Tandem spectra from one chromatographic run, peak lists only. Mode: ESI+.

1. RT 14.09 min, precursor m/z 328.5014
212.1074 474
213.0237 270
213.9640 614
215.1172 856
230.0195 999
310.2401 534
310.3459 95

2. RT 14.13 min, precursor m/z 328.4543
212.0771 305
230.0403 242
231.1792 49
253.9126 120
270.9282 66
282.0238 133
286.0851 41
287.0548 80
299.9296 64
310.1832 999
311.1410 234

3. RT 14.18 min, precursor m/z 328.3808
212.0633 247
212.9999 120
230.0968 327
230.2189 47
240.0543 88
241.0521 24
245.0546 79
254.1482 107
286.0230 38
289.9920 103
310.1831 999
311.0479 13

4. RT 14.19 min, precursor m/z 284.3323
223.0534 196
238.9606 882
239.9921 804
248.1797 117
256.1480 32
265.2701 112
266.1482 739
267.0573 999

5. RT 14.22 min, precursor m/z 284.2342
227.1147 317
239.2420 999
247.2094 477
256.0857 461
267.0245 787

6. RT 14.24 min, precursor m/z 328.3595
204.1479 64
212.0486 999
230.1046 589
236.9299 78
243.0544 43
250.9923 121
268.0862 19
283.1467 14
283.9911 78
285.0546 130
300.1166 119
301.1150 49
310.1235 372
310.2986 39
311.1433 238

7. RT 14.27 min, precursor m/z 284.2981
256.0857 999
267.0229 197

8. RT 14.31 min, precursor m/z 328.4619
211.1483 225
212.0471 926
212.1799 105
212.9551 13
215.0232 161
230.1680 135
233.0860 176
237.0882 68
283.1533 86
285.0569 112
300.1411 13
310.2477 999
311.0966 216
312.0541 230
317.0863 41

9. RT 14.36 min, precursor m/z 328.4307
212.0857 999
213.0856 93
226.1148 44
229.8044 45
230.0854 361
242.9925 104
258.2735 173
287.9602 61
310.2012 684

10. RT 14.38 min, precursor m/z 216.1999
215.9313 999

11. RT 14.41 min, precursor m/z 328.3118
212.0862 999
215.8672 284
230.0771 320
292.0265 71
310.2383 945
311.3361 77

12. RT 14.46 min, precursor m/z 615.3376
307.0195 44
308.0099 34
308.9939 10
443.0896 81
444.0405 12
461.1349 999
461.3863 16
462.1049 179
579.1078 31
579.3755 14
580.2228 11
597.1769 115
598.1989 14

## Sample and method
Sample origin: Salinispora
Mass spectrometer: amaZon X
Preparation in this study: Crude extracts of Salinispora cultures analysed by LC-MS/MS in positive mode on an amaZon X ion-trap instrument.
Study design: Crude extracts of Salinispora isolates recovered from Brazil were profiled by LC-MS/MS to explore their secondary metabolites. The runs are one extract per isolate, with no treatment comparison.
Method: positive mode, amaZon X ion trap
Material: crude extract of culture
Data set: Salinispora species from Brazil
